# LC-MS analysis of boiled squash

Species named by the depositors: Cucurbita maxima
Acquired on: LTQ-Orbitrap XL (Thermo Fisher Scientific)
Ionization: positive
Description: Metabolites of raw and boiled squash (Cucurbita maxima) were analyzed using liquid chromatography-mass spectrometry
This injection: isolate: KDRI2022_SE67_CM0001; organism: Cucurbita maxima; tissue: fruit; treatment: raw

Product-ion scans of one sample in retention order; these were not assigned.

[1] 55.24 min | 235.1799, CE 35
dominant (above 50% of base peak) | 86.028
minor (5-20%) | 87.007

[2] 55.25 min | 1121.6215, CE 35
dominant (above 50% of base peak) | 843.365
trace (below 5%) | 509.252

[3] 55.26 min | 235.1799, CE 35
dominant (above 50% of base peak) | 86.026
minor (5-20%) | 87.022

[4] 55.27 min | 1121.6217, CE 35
dominant (above 50% of base peak) | 843.443, 1065.596
major (20-50%) | 844.450
minor (5-20%) | 509.163, 845.402, 1105.631
trace (below 5%) | 994.583

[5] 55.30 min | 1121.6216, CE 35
dominant (above 50% of base peak) | 843.463
major (20-50%) | 844.431, 1065.567
minor (5-20%) | 509.247, 1105.571

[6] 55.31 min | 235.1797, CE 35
dominant (above 50% of base peak) | 86.016
trace (below 5%) | 87.077

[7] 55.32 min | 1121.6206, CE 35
dominant (above 50% of base peak) | 843.426, 1065.581
major (20-50%) | 844.403
minor (5-20%) | 1105.708
trace (below 5%) | 509.244, 845.477

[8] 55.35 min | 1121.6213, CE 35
dominant (above 50% of base peak) | 843.441
major (20-50%) | 844.440, 1065.608
minor (5-20%) | 509.184, 845.488, 1105.606

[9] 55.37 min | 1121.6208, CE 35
dominant (above 50% of base peak) | 843.427
major (20-50%) | 844.428, 1065.698
minor (5-20%) | 509.189, 845.414, 1105.615

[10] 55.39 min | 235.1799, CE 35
dominant (above 50% of base peak) | 86.053
minor (5-20%) | 87.108

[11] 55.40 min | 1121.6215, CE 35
dominant (above 50% of base peak) | 843.441
major (20-50%) | 844.438, 1065.566
minor (5-20%) | 1105.571
trace (below 5%) | 509.222, 845.554

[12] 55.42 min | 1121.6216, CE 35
dominant (above 50% of base peak) | 843.439
major (20-50%) | 844.478, 1065.576
minor (5-20%) | 509.208, 1105.595
trace (below 5%) | 845.527, 994.484

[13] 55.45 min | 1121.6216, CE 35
dominant (above 50% of base peak) | 843.377, 1065.644
major (20-50%) | 844.435
minor (5-20%) | 509.189, 845.526, 994.472, 1105.617

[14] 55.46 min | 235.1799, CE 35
dominant (above 50% of base peak) | 86.043
minor (5-20%) | 87.011

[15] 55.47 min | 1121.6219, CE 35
dominant (above 50% of base peak) | 843.463, 1065.523
major (20-50%) | 844.447
minor (5-20%) | 1105.652
trace (below 5%) | 509.176, 845.524, 994.534

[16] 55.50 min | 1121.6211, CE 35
dominant (above 50% of base peak) | 843.427, 1065.587
major (20-50%) | 844.425
minor (5-20%) | 509.295, 1105.613
trace (below 5%) | 845.471

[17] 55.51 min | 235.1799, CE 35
dominant (above 50% of base peak) | 86.032
trace (below 5%) | 87.147

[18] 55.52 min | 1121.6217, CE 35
dominant (above 50% of base peak) | 843.409, 1065.605
major (20-50%) | 844.454
minor (5-20%) | 509.199, 845.532, 994.485, 1105.666

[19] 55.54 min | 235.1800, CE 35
dominant (above 50% of base peak) | 86.055
minor (5-20%) | 87.118

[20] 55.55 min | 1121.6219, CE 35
dominant (above 50% of base peak) | 843.387
trace (below 5%) | 509.236

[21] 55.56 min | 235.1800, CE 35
dominant (above 50% of base peak) | 86.033
trace (below 5%) | 87.078

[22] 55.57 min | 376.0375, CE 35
dominant (above 50% of base peak) | 307.976
minor (5-20%) | 308.944

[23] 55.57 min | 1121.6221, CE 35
dominant (above 50% of base peak) | 843.435
trace (below 5%) | 509.180

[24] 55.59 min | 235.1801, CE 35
dominant (above 50% of base peak) | 86.032
minor (5-20%) | 87.090

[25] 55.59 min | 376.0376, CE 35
dominant (above 50% of base peak) | 307.963
minor (5-20%) | 308.983

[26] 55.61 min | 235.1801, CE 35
dominant (above 50% of base peak) | 86.014
trace (below 5%) | 87.093

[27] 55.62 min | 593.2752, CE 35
dominant (above 50% of base peak) | 533.320
major (20-50%) | 534.299

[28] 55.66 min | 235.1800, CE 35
dominant (above 50% of base peak) | 86.031
trace (below 5%) | 87.014

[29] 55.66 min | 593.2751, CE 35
dominant (above 50% of base peak) | 533.309
major (20-50%) | 534.371

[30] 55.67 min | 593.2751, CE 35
dominant (above 50% of base peak) | 533.316, 534.304

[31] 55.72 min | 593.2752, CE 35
dominant (above 50% of base peak) | 533.354, 534.297

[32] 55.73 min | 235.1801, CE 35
dominant (above 50% of base peak) | 86.025
trace (below 5%) | 87.107

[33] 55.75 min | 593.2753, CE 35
dominant (above 50% of base peak) | 533.353, 534.343

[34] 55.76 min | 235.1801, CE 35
dominant (above 50% of base peak) | 86.022
minor (5-20%) | 87.078

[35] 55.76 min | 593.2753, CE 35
dominant (above 50% of base peak) | 533.296
major (20-50%) | 534.323

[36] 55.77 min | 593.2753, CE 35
dominant (above 50% of base peak) | 533.318, 534.321

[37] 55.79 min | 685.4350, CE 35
dominant (above 50% of base peak) | 667.296
major (20-50%) | 625.924
minor (5-20%) | 267.250, 391.415, 463.315, 557.264, 597.445, 627.613, 641.383, 643.658

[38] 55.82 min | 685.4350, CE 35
dominant (above 50% of base peak) | 343.359, 352.426, 507.804, 625.395
major (20-50%) | 403.423, 407.386, 414.352, 439.344, 627.736, 667.372

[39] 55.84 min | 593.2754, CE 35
dominant (above 50% of base peak) | 533.320
major (20-50%) | 534.349

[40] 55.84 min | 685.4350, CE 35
dominant (above 50% of base peak) | 333.372, 363.356, 407.158, 425.120, 597.479, 625.596, 627.719, 642.815, 666.643
major (20-50%) | 334.299

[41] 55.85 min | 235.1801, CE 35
dominant (above 50% of base peak) | 86.064
minor (5-20%) | 87.091

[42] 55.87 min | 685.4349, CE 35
dominant (above 50% of base peak) | 501.187, 622.630, 639.472, 667.139
major (20-50%) | 335.311, 399.175, 427.508, 516.353, 640.265, 649.382

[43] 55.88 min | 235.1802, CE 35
dominant (above 50% of base peak) | 86.056
trace (below 5%) | 87.140

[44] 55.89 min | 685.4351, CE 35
dominant (above 50% of base peak) | 665.176, 666.965
major (20-50%) | 391.687, 497.452, 626.310, 638.050, 639.310, 642.898, 665.904, 669.328

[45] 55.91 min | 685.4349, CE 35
dominant (above 50% of base peak) | 474.889, 597.508, 639.826, 665.507, 667.733
major (20-50%) | 501.569, 548.804, 581.330, 616.527, 664.548

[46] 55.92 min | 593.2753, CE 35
dominant (above 50% of base peak) | 533.350
minor (5-20%) | 534.313

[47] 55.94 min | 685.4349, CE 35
dominant (above 50% of base peak) | 208.932, 516.374, 527.230, 553.867, 616.340, 625.476, 665.549, 667.350
major (20-50%) | 356.215, 639.496

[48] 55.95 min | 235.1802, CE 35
dominant (above 50% of base peak) | 86.042
trace (below 5%) | 87.036

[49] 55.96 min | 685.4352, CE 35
dominant (above 50% of base peak) | 641.277, 667.708
major (20-50%) | 334.302, 467.299, 497.409, 597.459, 615.544, 639.716, 666.172, 668.422

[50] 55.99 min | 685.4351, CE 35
dominant (above 50% of base peak) | 406.730, 569.499, 574.717, 598.476, 626.554, 667.394
major (20-50%) | 349.318, 475.432, 498.493, 642.405

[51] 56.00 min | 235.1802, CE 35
dominant (above 50% of base peak) | 86.027
minor (5-20%) | 87.027

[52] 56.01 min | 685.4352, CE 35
dominant (above 50% of base peak) | 349.243, 548.014, 615.593, 624.970, 626.446, 627.145, 639.350, 665.548, 667.455, 668.484

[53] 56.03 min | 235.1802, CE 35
dominant (above 50% of base peak) | 86.033
minor (5-20%) | 87.129

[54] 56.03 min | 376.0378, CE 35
dominant (above 50% of base peak) | 307.940
minor (5-20%) | 309.050

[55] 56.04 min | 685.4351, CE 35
dominant (above 50% of base peak) | 639.414, 667.000
major (20-50%) | 430.022, 502.403, 607.569, 611.185, 624.374, 625.249, 668.436, 669.196

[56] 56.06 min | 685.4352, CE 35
dominant (above 50% of base peak) | 642.692, 667.545
major (20-50%) | 463.560, 568.621, 581.140, 618.265, 627.554, 629.443, 639.215, 665.398

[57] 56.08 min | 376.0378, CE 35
dominant (above 50% of base peak) | 307.963
minor (5-20%) | 309.021

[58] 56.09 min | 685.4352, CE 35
dominant (above 50% of base peak) | 381.406, 439.239, 457.359, 509.433, 637.955, 639.474, 665.948, 667.698
major (20-50%) | 515.685, 517.488

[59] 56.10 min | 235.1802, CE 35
dominant (above 50% of base peak) | 86.061
minor (5-20%) | 87.012

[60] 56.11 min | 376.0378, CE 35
dominant (above 50% of base peak) | 307.956
minor (5-20%) | 308.977

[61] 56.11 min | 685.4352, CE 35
dominant (above 50% of base peak) | 405.187, 625.537, 627.499, 639.528, 665.717
major (20-50%) | 429.292, 511.343, 623.867, 667.670, 668.718

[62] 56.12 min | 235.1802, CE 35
dominant (above 50% of base peak) | 86.028
minor (5-20%) | 87.047

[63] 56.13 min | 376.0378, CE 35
dominant (above 50% of base peak) | 307.947
minor (5-20%) | 308.943

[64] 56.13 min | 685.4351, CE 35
dominant (above 50% of base peak) | 581.535, 636.515, 640.048, 667.336, 669.442
major (20-50%) | 428.936, 457.326, 639.189, 666.287, 668.034

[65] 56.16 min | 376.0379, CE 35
dominant (above 50% of base peak) | 307.951
minor (5-20%) | 308.959

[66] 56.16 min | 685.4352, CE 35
dominant (above 50% of base peak) | 425.331, 639.476, 667.666, 668.285
major (20-50%) | 347.214, 426.282, 531.235, 593.254, 616.523, 627.324

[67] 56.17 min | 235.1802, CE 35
dominant (above 50% of base peak) | 86.061
trace (below 5%) | 87.060

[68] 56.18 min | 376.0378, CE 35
dominant (above 50% of base peak) | 307.940
minor (5-20%) | 309.012

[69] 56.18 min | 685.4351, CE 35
dominant (above 50% of base peak) | 373.810, 411.089, 422.278, 532.079, 581.701, 623.248, 625.442, 627.289, 639.434, 666.862

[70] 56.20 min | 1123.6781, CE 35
dominant (above 50% of base peak) | 1065.611, 1066.632
major (20-50%) | 1105.633
minor (5-20%) | 843.406, 994.580, 1067.605, 1106.659
trace (below 5%) | 995.554

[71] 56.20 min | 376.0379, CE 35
dominant (above 50% of base peak) | 308.001

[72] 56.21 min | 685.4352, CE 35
dominant (above 50% of base peak) | 475.453, 581.029, 616.451, 624.751, 639.539, 666.833
major (20-50%) | 344.321, 429.245, 669.458, 670.223

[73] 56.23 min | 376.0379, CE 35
dominant (above 50% of base peak) | 307.942
minor (5-20%) | 308.970

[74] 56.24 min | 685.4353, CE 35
dominant (above 50% of base peak) | 441.377, 581.339, 626.827, 639.504, 643.893, 666.663
major (20-50%) | 307.935, 428.899, 625.415, 668.229

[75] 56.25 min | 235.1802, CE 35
dominant (above 50% of base peak) | 86.051
minor (5-20%) | 87.136

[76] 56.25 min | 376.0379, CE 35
dominant (above 50% of base peak) | 307.988
minor (5-20%) | 308.970

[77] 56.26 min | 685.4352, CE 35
dominant (above 50% of base peak) | 557.364, 581.284, 625.233, 639.095
major (20-50%) | 282.726, 553.616, 623.416, 656.291, 667.151, 668.752

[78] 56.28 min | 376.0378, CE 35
dominant (above 50% of base peak) | 307.970
minor (5-20%) | 308.998

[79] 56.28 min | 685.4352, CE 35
dominant (above 50% of base peak) | 317.369, 363.333, 429.200, 574.730, 603.667, 639.381, 666.946
major (20-50%) | 567.333, 625.274, 626.670

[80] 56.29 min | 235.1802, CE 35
dominant (above 50% of base peak) | 86.053
minor (5-20%) | 87.012

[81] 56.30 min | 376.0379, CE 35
dominant (above 50% of base peak) | 307.980
minor (5-20%) | 308.947

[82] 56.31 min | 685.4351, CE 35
dominant (above 50% of base peak) | 377.983, 574.715, 581.310, 613.058, 625.460, 639.388, 666.553
major (20-50%) | 569.544, 641.074, 668.241

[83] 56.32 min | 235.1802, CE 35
dominant (above 50% of base peak) | 86.037
minor (5-20%) | 87.029

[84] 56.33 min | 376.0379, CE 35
dominant (above 50% of base peak) | 307.944
minor (5-20%) | 308.969

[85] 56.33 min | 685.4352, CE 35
dominant (above 50% of base peak) | 409.350, 473.226, 667.399
major (20-50%) | 367.366, 404.464, 455.530, 563.584, 623.527, 625.350, 639.003

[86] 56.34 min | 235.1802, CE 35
dominant (above 50% of base peak) | 86.068
minor (5-20%) | 87.042

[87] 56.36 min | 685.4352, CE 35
dominant (above 50% of base peak) | 532.654, 666.303, 667.107
major (20-50%) | 342.158, 429.923, 517.102, 616.537, 627.353, 667.744, 668.943

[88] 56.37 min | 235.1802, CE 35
dominant (above 50% of base peak) | 86.038
trace (below 5%) | 87.087

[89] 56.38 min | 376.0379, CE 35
dominant (above 50% of base peak) | 307.931
minor (5-20%) | 308.979

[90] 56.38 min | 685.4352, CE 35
dominant (above 50% of base peak) | 581.406, 597.442, 625.392, 638.542, 639.496, 664.728, 668.030
major (20-50%) | 533.269, 616.189, 665.550

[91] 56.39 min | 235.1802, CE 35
dominant (above 50% of base peak) | 86.029
minor (5-20%) | 87.022

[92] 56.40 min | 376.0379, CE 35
dominant (above 50% of base peak) | 307.965
minor (5-20%) | 309.019

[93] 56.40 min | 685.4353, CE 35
dominant (above 50% of base peak) | 354.109, 626.259, 627.391, 637.164, 666.136, 666.782, 668.290, 669.282
major (20-50%) | 581.337, 615.495

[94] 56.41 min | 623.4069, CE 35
dominant (above 50% of base peak) | 565.373
major (20-50%) | 531.299
minor (5-20%) | 459.379, 473.399, 517.348, 605.490

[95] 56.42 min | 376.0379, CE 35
dominant (above 50% of base peak) | 307.945
minor (5-20%) | 308.910

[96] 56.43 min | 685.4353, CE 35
dominant (above 50% of base peak) | 459.402, 625.340, 639.384, 640.457, 667.219
major (20-50%) | 428.469, 479.585, 626.768, 638.633, 668.371

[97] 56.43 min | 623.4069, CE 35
dominant (above 50% of base peak) | 565.357
major (20-50%) | 531.361
minor (5-20%) | 459.301, 473.457, 517.457, 605.389

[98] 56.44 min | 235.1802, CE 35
dominant (above 50% of base peak) | 86.042
minor (5-20%) | 87.081

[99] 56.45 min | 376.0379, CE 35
dominant (above 50% of base peak) | 307.967
minor (5-20%) | 309.005

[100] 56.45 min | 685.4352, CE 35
dominant (above 50% of base peak) | 428.986, 625.416, 665.501, 667.469
major (20-50%) | 475.028, 581.189, 592.895, 623.439, 626.852, 639.465
